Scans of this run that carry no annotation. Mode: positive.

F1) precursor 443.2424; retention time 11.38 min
121.0681:23 123.0470:100 137.0637:29 138.0702:14 163.0785:10 164.0864:10 165.0609:18 177.0951:12 179.0758:28 179.1120:34 181.0911:42 183.0714:34 193.0933:19 193.1280:11 195.1077:33 197.0866:41 207.1100:10 209.0873:34 221.1250:11 223.1028:30 235.1381:15 237.1199:35 237.1555:14 239.0982:16 249.1251:10 251.1338:26 255.1295:52 283.1290:14 295.1620:23 309.1786:11 311.1578:24 313.1725:15 369.2043:10 441.2263:24 441.2619:14 443.2481:20

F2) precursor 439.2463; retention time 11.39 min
121.0685:22 123.0473:100 137.0648:37 163.0789:19 177.0959:21 179.0767:20 179.1126:18 181.0929:34 183.0708:35 191.0754:18 193.0908:38 195.1087:19 197.0876:18 207.1059:18 209.0873:43 211.1061:13 221.1274:18 223.1045:21 235.1385:41 237.1209:44 251.1363:35 253.1159:18 253.1490:13 255.1275:23 265.1146:20 267.1301:29 277.1520:18 281.1440:15 291.1697:17 293.1477:15 295.1636:17 307.1652:18 309.1792:14 349.2114:13 437.2354:36 439.2439:30

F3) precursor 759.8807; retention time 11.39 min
115.0808:1 117.0961:1 123.0482:2 137.0633:1 175.1394:1 183.0704:1 195.1064:1 197.0876:1 209.0880:1 237.1190:1 255.1309:2 267.1292:1 295.1661:1 311.1553:1 329.1721:2 380.2628:1 381.2043:1 385.1963:2 387.2148:1 399.2138:1 402.2713:1 403.2111:1 431.2969:1 438.3042:1 447.3079:1 460.3109:1 467.3290:1 489.3363:1 518.3649:2 525.8770:1 547.3799:1 576.4082:1 723.5148:1 757.4111:1 757.6882:1 759.8817:100

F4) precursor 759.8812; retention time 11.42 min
117.0958:1 123.0470:2 137.0645:1 181.0917:1 186.1317:1 195.1053:1 197.0877:1 209.0885:1 223.1015:1 237.1197:1 255.1299:1 313.2130:1 329.1722:1 369.2010:1 385.1981:1 387.2149:1 397.1970:1 399.2161:1 402.2782:1 403.2077:1 409.2826:1 431.2969:1 438.3033:1 447.3073:1 460.3181:1 460.8216:1 467.3286:1 489.3406:1 496.3477:1 518.3601:1 525.3650:1 547.3848:1 723.5140:1 737.5249:1 757.4091:1 759.8810:100

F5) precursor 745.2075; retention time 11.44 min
123.0472:1 137.0648:1 157.1104:1 181.0903:1 193.0913:1 197.0874:1 209.0876:1 237.1188:1 255.1334:1 313.2119:1 329.1702:1 351.2401:1 380.2586:1 385.1966:1 387.2171:1 389.2684:2 409.2826:2 409.7867:1 438.3048:2 438.8079:1 447.3087:2 467.3304:2 467.8318:1 496.3482:3 496.8524:1 505.3546:1 525.3696:2 525.8726:1 554.3892:2 554.8956:1 563.3983:1 612.4355:1 621.4449:1 679.4844:2 737.5350:1 745.2054:100

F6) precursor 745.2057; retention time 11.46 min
117.0963:1 123.0477:1 137.0634:1 157.1283:1 175.1396:1 186.1312:1 195.1071:1 237.1207:1 255.1288:1 313.2111:1 351.2345:1 380.2616:1 380.7637:1 385.1991:1 389.2679:1 409.2833:2 409.7847:1 438.3066:2 438.8069:1 447.3125:1 467.3270:2 467.8283:1 496.3466:2 496.8528:1 505.3546:1 525.3688:2 525.8727:1 554.3905:1 554.8968:1 563.3987:1 583.4153:1 621.4423:1 679.4869:1 737.5320:2 738.5331:1 745.2051:100

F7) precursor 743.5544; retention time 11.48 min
117.0970:31 123.0465:54 137.0638:31 175.1410:32 186.1322:40 195.1076:29 197.0884:43 211.1037:31 233.1854:34 237.1194:34 255.1314:30 351.2386:29 380.2631:50 389.2666:62 409.2824:78 409.7825:47 438.3087:100 438.8082:44 447.3112:68 467.3267:90 467.8287:54 496.3494:90 496.8492:31 505.3553:62 525.3710:90 525.8755:39 554.3934:61 563.3963:38 621.4426:46 679.4855:59 737.5327:64 738.5269:41 741.6890:31

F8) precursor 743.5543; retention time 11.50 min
117.0960:39 123.0466:39 137.0636:29 175.1386:34 186.1320:27 197.0869:30 233.1834:35 313.2131:35 351.2384:31 371.2533:27 380.2625:62 380.7646:30 389.2680:45 409.2834:86 409.7864:38 429.2989:26 438.3045:100 438.8076:59 447.3081:75 467.3265:95 467.8278:51 496.3475:95 496.8477:43 505.3552:58 525.3706:73 525.8758:36 554.3931:57 563.4025:59 583.4151:40 583.9164:30 612.4394:29 612.9387:28 621.4413:48 679.4861:69 680.4880:28 737.5302:57

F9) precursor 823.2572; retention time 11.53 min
117.0950:1 123.0478:1 137.0625:1 181.0892:1 193.0925:1 197.0858:1 211.1017:1 237.1179:1 255.1317:1 311.1584:1 323.1572:1 352.2254:1 369.2019:1 403.2147:1 409.2836:1 410.2751:1 438.3074:1 439.2946:1 447.3103:1 468.3197:1 497.3331:1 505.3519:1 526.3602:1 555.3846:1 555.8821:1 584.4121:1 584.9067:1 613.9252:1 621.4440:1 642.4508:1 737.5299:1 739.5109:1 774.2152:1 795.5695:1 821.4414:1 823.2563:100

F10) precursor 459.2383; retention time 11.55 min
121.0681:18 123.0469:100 125.0272:13 137.0634:38 138.0719:16 165.0616:19 177.0957:12 179.0764:14 181.0902:51 183.0703:37 193.0904:15 195.1074:29 197.0876:44 209.0897:23 211.1000:19 221.1214:18 223.1061:13 235.1418:13 237.1199:22 251.1353:22 253.1129:22 253.1523:15 255.1300:60 256.1348:15 267.1329:15 269.1449:17 271.1255:16 311.1597:14 313.1789:11 325.1741:18 329.1734:25 403.2947:12 457.2593:16 457.2988:13 457.3640:30 459.2376:16

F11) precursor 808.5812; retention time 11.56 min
117.0967:1 123.0477:1 137.0623:1 157.1307:1 175.1403:1 181.0906:1 197.0863:1 211.1037:1 237.1206:1 255.1302:1 267.1314:1 329.1678:1 369.2033:1 387.2134:1 388.2582:1 403.2165:1 409.2823:1 417.2822:1 438.3047:1 443.2426:1 447.3080:1 467.3298:1 475.3262:1 504.3482:1 511.3535:1 533.3666:1 533.8701:1 562.3869:1 591.9124:1 649.4540:1 679.4790:1 753.5212:1 759.8841:2 760.2172:1 760.5519:1 808.5806:100

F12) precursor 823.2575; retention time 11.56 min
99.0844:1 117.0945:1 123.0468:2 137.0630:1 157.1297:1 179.1156:1 181.0915:1 195.1072:1 209.0851:1 211.1032:1 237.1192:1 255.1315:1 293.1512:1 329.1692:1 345.1664:1 381.2560:1 387.2137:1 403.2115:1 438.3037:1 441.2226:1 447.3099:1 461.2564:1 467.8243:1 468.3169:1 497.3398:1 526.3604:1 554.8965:1 555.3838:1 563.4063:1 584.4026:1 613.4252:1 679.4875:1 737.5201:1 795.5748:1 821.4183:1 823.2571:100

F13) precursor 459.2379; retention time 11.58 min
121.0679:24 123.0471:100 124.0524:17 125.0272:12 137.0637:63 138.0696:11 139.0795:10 165.0595:29 165.0934:10 179.0741:21 179.1120:17 181.0904:82 183.0718:53 193.0930:20 195.1092:32 197.0863:46 205.0959:10 209.0882:38 223.1024:21 235.1445:10 237.1184:24 239.1004:12 253.1153:28 253.1490:15 255.1306:77 256.1328:26 267.1310:17 269.1468:27 309.1807:18 311.1581:20 325.1754:13 329.1672:33 403.2963:12 457.2616:30 457.3679:25 459.2398:17

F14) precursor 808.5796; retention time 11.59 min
99.0850:1 117.0981:1 123.0465:1 137.0648:1 175.1403:1 181.0896:1 197.0865:1 209.0882:1 211.1022:1 251.1368:1 255.1303:1 329.1697:1 388.2576:1 409.2810:1 417.2771:1 438.3046:1 441.2303:1 446.3035:1 447.3148:1 475.3246:1 475.8237:1 482.3277:1 504.3462:1 525.3743:1 533.3700:1 562.3906:2 563.3972:1 620.4313:1 620.9424:1 621.4429:1 737.5315:1 745.5428:1 759.8873:1 760.2105:1 795.5735:1 808.5818:100

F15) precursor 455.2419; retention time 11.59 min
121.0675:28 123.0467:100 137.0640:30 164.0867:18 179.0743:27 179.1123:13 181.0919:34 183.0704:25 191.0747:12 193.0916:34 195.1069:45 197.0853:39 207.1063:17 209.0889:60 211.1044:27 221.1236:16 223.1033:31 235.1384:15 237.1196:35 251.0953:16 251.1359:26 253.1149:21 255.1306:50 265.1144:13 267.1311:25 269.1476:19 281.1452:17 295.1625:25 311.1613:13 323.1617:24 325.1750:32 365.2116:13 381.2012:12 453.2195:17 453.2574:16 455.2425:24

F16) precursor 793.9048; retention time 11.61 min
117.0972:1 123.0469:1 137.0627:1 175.1376:1 195.1078:1 197.0864:1 209.0890:1 211.1039:1 223.1022:1 255.1313:1 269.1493:1 283.1298:1 329.1728:1 380.2616:1 389.2664:1 395.2661:1 403.2123:1 409.2851:1 438.3068:1 467.3290:1 482.3277:1 496.3496:1 511.3560:1 525.3685:1 540.3729:1 554.3933:1 569.3997:1 598.4258:1 709.5004:1 737.5275:1 744.8713:4 745.2033:5 745.5392:4 745.8762:2 746.2040:1 793.9052:100

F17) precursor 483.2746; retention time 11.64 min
121.0673:24 123.0466:100 137.0633:48 165.0581:25 177.0954:37 179.0736:23 179.1100:25 181.0921:64 183.0703:29 193.0913:30 195.1067:63 197.0859:24 209.0866:39 211.1008:21 221.1247:44 223.1021:37 235.1388:43 237.1189:64 251.1345:33 253.1143:29 255.1314:24 263.1360:24 265.1175:22 267.1334:22 277.1502:23 279.1703:25 283.1245:19 291.1685:23 293.1489:28 293.1845:22 295.1628:42 307.1650:23 351.1915:29 481.2578:32 481.2907:34 483.2811:41

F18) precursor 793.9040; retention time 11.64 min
123.0470:2 137.0636:1 181.0902:1 195.1082:1 197.0850:1 209.0857:1 255.1290:1 267.1338:1 329.1689:1 395.2691:1 403.2116:1 409.2830:1 409.7820:1 415.2068:1 419.2865:1 424.2911:1 431.2959:1 438.3073:1 453.3138:1 467.3244:1 482.3390:1 496.3465:1 511.3548:1 525.3730:1 540.3753:1 569.3962:1 583.4111:1 598.4205:1 627.4380:1 679.4818:1 744.8700:2 745.2067:4 745.5413:2 745.8806:1 791.4354:1 793.9048:100

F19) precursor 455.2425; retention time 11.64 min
121.0668:28 123.0467:100 137.0627:47 138.0693:13 163.0787:23 165.0575:23 177.0952:21 179.0756:28 181.0913:38 183.0709:27 193.0907:45 195.1059:23 197.0882:14 207.1079:20 209.0863:74 221.1246:15 223.1029:35 235.1427:13 237.1210:24 239.0982:18 251.1359:21 253.1514:13 255.1303:29 265.1151:13 265.1499:14 267.1297:52 269.1438:19 283.1274:13 295.1613:14 297.1415:17 307.1671:18 309.1808:18 323.1605:27 325.1745:24 453.2320:20 455.2414:22

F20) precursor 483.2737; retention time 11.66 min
121.0682:26 123.0473:100 137.0623:36 163.0800:20 164.0867:18 165.0584:20 165.0954:17 177.0964:35 179.0763:26 179.1140:19 181.0918:47 193.0917:34 195.1080:43 197.0842:29 209.0876:50 221.1253:28 223.1053:31 235.1404:43 237.1187:63 239.1367:17 249.1208:18 251.1349:24 253.1140:17 253.1511:24 255.1290:39 267.1301:19 277.1537:17 279.1673:16 293.1829:17 295.1283:17 295.1630:41 325.1768:18 351.1888:27 481.2540:34 481.2860:31 483.2758:38

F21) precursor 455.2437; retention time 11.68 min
121.0658:19 123.0473:100 137.0638:43 163.0809:30 177.0943:15 179.0747:39 179.1137:16 181.0916:53 183.0708:26 191.0758:15 193.0921:50 195.1077:32 197.0862:42 205.0944:16 207.1102:22 209.0874:70 211.1025:35 223.1022:31 225.0831:17 237.1190:32 239.1006:18 251.1371:38 253.1136:23 253.1515:24 255.1308:56 263.1385:18 265.1158:16 267.1306:37 269.1462:24 307.1653:15 309.1427:16 323.1603:19 325.1741:24 453.2275:30 453.2572:22 455.2454:29

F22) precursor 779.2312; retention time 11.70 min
117.0962:1 123.0483:2 137.0629:1 175.1410:1 181.0915:1 197.0862:2 209.0860:1 237.1198:1 253.1185:1 255.1300:1 271.1264:1 295.1599:1 325.1719:1 329.1730:1 380.2636:1 385.2020:1 387.2137:1 402.2728:1 403.2130:2 415.2147:1 431.2993:1 438.3066:2 438.8091:1 447.3145:1 460.3190:1 460.8170:1 467.3298:1 489.3479:1 489.8442:1 496.3494:1 518.3697:1 547.3849:1 554.3884:1 777.0385:1 777.4156:1 779.2306:100

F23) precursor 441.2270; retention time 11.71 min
121.0686:21 123.0470:100 137.0634:23 163.0801:17 165.0612:10 177.0966:14 179.0758:12 179.1109:16 181.0910:52 183.0696:19 191.0743:14 193.0911:30 194.0961:12 195.1071:31 197.0859:29 209.0862:43 221.1255:15 223.1027:25 225.0820:12 235.1415:21 237.1192:36 237.1578:17 251.0986:13 251.1360:29 253.1110:20 253.1521:9 255.1296:36 267.1293:13 283.1249:12 295.1676:12 307.1660:10 309.1419:9 309.1794:17 311.1571:19 439.2453:26 441.2266:13

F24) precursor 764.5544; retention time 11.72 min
117.0961:1 123.0470:2 137.0640:1 175.1401:1 181.0918:1 186.1313:1 197.0870:1 237.1201:1 255.1323:1 271.1261:1 329.1716:1 351.2379:1 380.2618:1 385.1976:1 387.2184:1 389.2644:1 403.2100:1 409.2820:3 438.3066:2 438.8043:1 447.3127:1 467.3282:2 467.8279:1 496.3485:2 505.3533:1 525.3715:1 554.8934:1 583.4137:1 612.4325:1 621.4424:1 737.5357:1 762.0309:2 762.2850:1 762.5305:2 762.7842:1 764.5524:100

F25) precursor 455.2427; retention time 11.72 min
121.0686:30 123.0471:100 137.0627:31 138.0720:15 165.0593:18 179.0748:31 179.1120:13 181.0908:51 183.0701:30 191.0751:19 193.0926:36 195.1060:21 197.0865:42 207.1080:13 209.0867:75 211.1007:14 221.1214:27 223.1027:37 235.1033:14 235.1402:21 237.1163:36 239.1300:15 251.0952:18 251.1375:24 255.1318:46 265.1143:21 267.1317:41 281.1443:14 293.1459:13 295.1632:33 297.1489:13 323.1593:16 325.1769:18 453.2196:15 453.2581:34 455.2407:26

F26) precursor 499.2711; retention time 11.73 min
123.0476:100 137.0634:48 163.0780:16 165.0579:17 177.0964:29 179.0766:21 179.1119:20 181.0906:53 183.0704:16 193.0906:30 195.1060:42 197.0869:30 209.0865:40 221.1234:28 223.1041:38 235.1403:37 237.1205:65 237.1572:17 239.1024:22 251.0991:19 251.1345:30 253.1153:21 253.1509:20 255.1311:67 267.1314:33 279.1711:17 291.1655:15 293.1443:16 295.1626:26 297.1448:16 309.1813:26 311.1565:17 351.1902:16 369.1991:16 497.2877:30 499.2755:23

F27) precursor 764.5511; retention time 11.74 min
117.0955:1 123.0472:1 137.0637:1 181.0923:1 197.0858:1 209.0863:1 255.1310:1 267.1297:1 351.2384:1 380.2632:1 380.7638:1 387.2139:1 389.2653:2 403.2119:1 409.2805:2 438.3038:2 438.8079:1 443.2371:1 447.3100:1 467.3245:2 467.8285:1 496.3466:2 525.3743:2 525.8712:1 554.3899:1 554.8974:1 563.3998:1 583.4135:1 612.4335:1 621.4412:1 679.4864:1 737.5256:1 762.0294:1 762.2830:1 762.5309:1 764.5519:100

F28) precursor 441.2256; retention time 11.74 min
121.0685:17 123.0463:100 137.0625:30 138.0690:11 153.0577:13 163.0790:16 165.0583:18 177.0964:18 179.0760:20 181.0903:49 183.0698:30 193.0924:38 195.1070:28 197.0852:28 207.1062:12 209.0860:39 211.1024:14 221.1225:16 223.1028:41 235.1413:27 237.1199:32 237.1550:13 239.0984:14 249.1194:10 251.0978:15 251.1365:16 253.1135:24 253.1500:17 255.1311:43 267.1344:23 295.1596:13 309.1418:15 311.1564:17 381.2028:10 439.2040:15 439.2459:20

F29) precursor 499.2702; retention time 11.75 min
121.0678:16 123.0463:100 137.0630:35 138.0698:23 163.0801:20 165.0583:21 177.0943:30 179.0739:24 179.1122:21 181.0896:73 183.0715:21 193.0901:50 195.1057:40 197.0864:51 209.0870:39 211.1042:17 223.1031:32 235.1044:16 235.1384:26 237.1192:68 238.1196:15 239.1341:15 251.1349:40 253.1145:26 253.1526:15 255.1325:47 267.1318:16 293.1830:15 295.1633:24 309.1798:23 311.1591:26 325.1763:23 369.2013:17 497.2491:25 497.2878:22 499.2758:30

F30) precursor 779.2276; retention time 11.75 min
117.0947:1 123.0469:1 137.0639:1 181.0902:1 195.1079:1 197.0867:1 209.0885:1 211.1010:1 237.1208:1 255.1333:1 329.1707:1 373.2486:1 385.1949:1 387.2113:1 402.2713:1 409.2782:1 431.2961:2 433.2930:1 438.3031:1 460.3179:1 460.8200:1 467.3270:1 467.8283:1 489.3444:1 489.8399:1 496.8552:1 518.3603:1 525.3689:1 547.3790:1 679.4821:1 737.5250:1 776.5361:1 776.7921:1 777.0407:1 777.4193:1 779.2274:100

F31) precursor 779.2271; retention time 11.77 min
123.0466:2 137.0629:1 181.0922:1 195.1079:1 197.0853:1 209.0860:1 223.1022:1 255.1285:1 329.1668:1 341.1697:1 351.2322:1 373.2503:1 375.2538:1 380.2558:1 399.2091:1 402.2723:1 403.2074:1 409.2805:1 438.2981:1 447.3073:1 460.3170:1 467.3264:1 467.8232:1 489.3387:2 496.3500:1 505.3515:1 518.3614:1 525.3684:1 547.8885:1 554.3924:1 737.5240:1 776.5469:1 776.7915:2 777.0396:1 777.2897:1 779.2271:100

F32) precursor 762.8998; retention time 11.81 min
117.0958:43 123.0463:54 175.1396:52 186.1313:31 195.1062:34 197.0858:49 233.1814:35 329.1692:34 351.2385:30 371.2542:48 380.2594:78 387.2157:33 389.2635:42 409.2825:84 409.7801:40 438.3028:100 438.8051:62 447.3099:64 467.3243:96 467.8274:50 496.3477:94 496.8480:60 505.3566:50 525.3684:75 525.8717:51 554.3942:58 554.8910:37 563.3920:34 583.4123:55 612.4288:40 612.9338:30 621.4424:42 641.4526:29 679.4797:64 737.5313:51 738.5351:33

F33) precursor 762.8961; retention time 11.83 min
117.0952:28 175.1405:30 186.1320:29 197.0873:48 209.0878:30 255.1302:28 329.1675:28 351.2349:34 380.2587:54 380.7598:28 389.2646:50 409.2798:72 409.7833:51 438.3023:100 438.8028:51 447.3085:87 467.3242:92 467.8252:60 496.3439:73 496.8487:54 505.3509:39 525.3693:74 525.8686:49 554.3900:71 554.8940:35 563.3959:39 583.4118:56 583.9134:41 612.4298:26 621.4370:31 679.4851:48 737.5270:73 738.5262:30

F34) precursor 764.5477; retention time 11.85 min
99.0846:1 117.0943:1 123.0461:1 175.1385:1 181.0909:1 186.1304:1 313.2087:1 351.2359:1 380.2564:1 389.2633:1 409.2784:2 409.7825:1 438.3012:2 438.8053:1 447.3071:1 467.3226:2 467.8246:1 468.3249:1 496.3447:2 496.8491:1 505.3495:1 525.3664:1 525.8677:1 554.3873:1 554.8917:1 563.3928:1 583.4114:1 583.9090:1 612.4332:1 621.4374:1 679.4853:1 737.5269:1 764.5471:100

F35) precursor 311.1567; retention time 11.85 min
95.0498:12 109.1049:6 121.0646:9 123.0462:42 123.0878:8 125.0227:6 139.0785:7 165.0558:8 177.0961:7 179.0722:12 181.0901:100 183.0674:38 193.0884:13 195.1024:14 197.0873:6 207.1067:7 221.1220:20 235.1007:7 235.1410:7 237.1174:25 251.1315:12 251.1727:6 253.1129:6 253.1534:11 255.1303:6 281.1078:5 309.1433:32 309.1784:24 311.1559:20

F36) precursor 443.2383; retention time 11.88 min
121.0655:16 123.0465:100 137.0627:39 164.0889:10 165.0605:9 177.0948:13 179.0741:18 179.1112:20 181.0910:44 183.0686:47 193.0889:13 195.1046:19 197.0855:35 209.0853:28 211.1006:11 221.1208:17 223.1019:31 235.1383:21 237.1188:34 237.1528:30 239.0986:9 251.1340:25 253.1147:22 253.1480:10 255.1288:52 269.1429:11 283.1288:11 295.1597:16 309.1817:11 311.1567:29 313.1660:12 369.1978:14 441.2244:12 441.2619:10 441.3259:9 443.2394:31

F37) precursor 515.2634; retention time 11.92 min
121.0674:18 123.0454:100 137.0619:47 165.0585:22 165.0953:13 177.0932:26 179.0729:27 179.1116:17 181.0889:79 183.0686:32 193.0901:23 195.1059:37 197.0841:53 209.0849:41 211.1033:17 221.1221:14 223.1022:20 237.1177:35 251.0995:16 251.1367:23 253.1128:19 253.1471:14 255.1272:48 256.2706:26 267.1292:28 269.1445:25 283.2732:25 293.1837:16 311.1589:15 313.1706:13 325.1708:21 329.1700:15 512.5197:21 513.2796:16 513.4055:13 515.2682:12

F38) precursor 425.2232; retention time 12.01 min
121.0646:36 123.0444:100 137.0600:22 163.0748:25 177.0914:22 179.0727:41 179.1076:14 181.0872:59 183.0674:30 193.0878:50 195.1030:29 197.0825:22 205.0873:22 207.1032:16 209.0828:36 219.1413:13 221.1204:16 223.0990:28 235.1008:18 235.1348:46 237.1161:64 251.0987:17 251.1300:29 253.1097:19 255.1253:30 267.1277:28 277.1517:16 279.1624:13 293.1430:26 295.1573:35 309.1720:15 349.1679:14 365.2002:27 423.2045:27 423.2443:42 425.2190:30

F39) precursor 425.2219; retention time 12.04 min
123.0446:100 137.0603:31 163.0771:21 165.0562:17 177.0917:23 179.0706:51 179.1100:24 181.0881:56 183.0656:24 193.0871:46 195.1046:31 197.0833:26 207.1040:21 209.0827:44 221.1198:25 223.0976:46 235.1340:30 237.1140:50 251.0939:21 251.1293:30 253.1089:22 253.1442:15 255.1275:27 267.1249:15 277.1481:28 293.1402:32 295.1567:50 307.1562:17 309.1729:15 349.1665:18 351.1815:14 363.1903:16 365.1988:19 423.2061:22 423.2432:52 425.2208:40

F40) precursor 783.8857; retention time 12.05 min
117.0933:1 123.0449:2 137.0596:1 175.1359:1 181.0879:2 197.0820:2 209.0839:1 211.0976:1 237.1155:1 255.1252:1 269.1414:1 329.1584:1 380.2518:1 381.1962:1 385.1873:1 403.2042:1 409.2726:2 409.7774:1 438.2936:1 438.7951:1 447.2958:1 467.3169:2 467.8221:1 496.3369:2 496.8456:1 505.3422:1 525.3636:1 525.8562:1 554.3755:2 554.8846:1 583.4053:1 612.4266:1 621.4297:1 737.5120:1 783.8844:100

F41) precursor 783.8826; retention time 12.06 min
117.0940:1 123.0434:2 137.0601:1 175.1352:1 181.0859:1 195.1026:1 197.0821:1 209.0825:1 211.0976:1 223.0975:1 237.1129:1 255.1236:1 295.1564:1 311.1513:1 329.1635:1 380.2482:1 387.2052:1 389.2603:1 409.2721:2 409.7741:1 425.2244:1 438.2900:2 438.7958:1 447.2997:1 467.3150:2 467.8188:1 496.3363:2 525.3623:1 525.8598:1 554.3802:1 583.3982:1 612.4308:1 621.4242:1 737.5126:1 781.4151:1 783.8824:100

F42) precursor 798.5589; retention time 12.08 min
121.0651:1 123.0448:3 137.0599:2 179.1142:1 181.0877:2 193.0868:1 195.1020:2 197.0817:2 209.0806:1 211.0979:2 223.0986:1 237.1148:2 253.1099:1 255.1241:2 271.1184:1 295.1578:1 311.1527:1 329.1640:1 359.1757:1 369.2017:1 380.7522:1 381.1949:1 395.2071:1 397.1951:1 403.2008:2 409.2698:1 437.2156:1 460.3091:1 467.8152:1 477.2381:1 489.3274:1 491.3300:1 496.3329:1 679.4685:1 795.4003:1 798.5588:100

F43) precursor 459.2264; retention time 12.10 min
121.0653:18 123.0438:100 123.0825:10 137.0593:43 138.0653:17 153.0550:9 163.0784:9 165.0537:28 177.0897:11 179.0715:15 181.0860:33 183.0647:27 193.0853:14 195.1027:23 197.0822:42 209.0815:21 211.0963:19 213.1125:9 223.0974:10 235.1325:12 237.1138:27 237.1519:14 239.0917:9 239.1249:11 251.1282:12 253.1090:14 253.1447:24 255.1249:69 256.1301:13 269.1407:18 271.1251:13 329.1631:14 401.3079:11 457.2542:14 457.3472:19 459.2264:12

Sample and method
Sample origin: Mus musculus
MS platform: maXis
Preparation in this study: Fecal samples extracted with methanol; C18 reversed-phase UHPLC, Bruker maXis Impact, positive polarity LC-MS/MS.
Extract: methanol
Method: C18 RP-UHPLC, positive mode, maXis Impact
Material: feces
Title: SEED Mouse Fecal
Tags: mouse, fecal, SEED
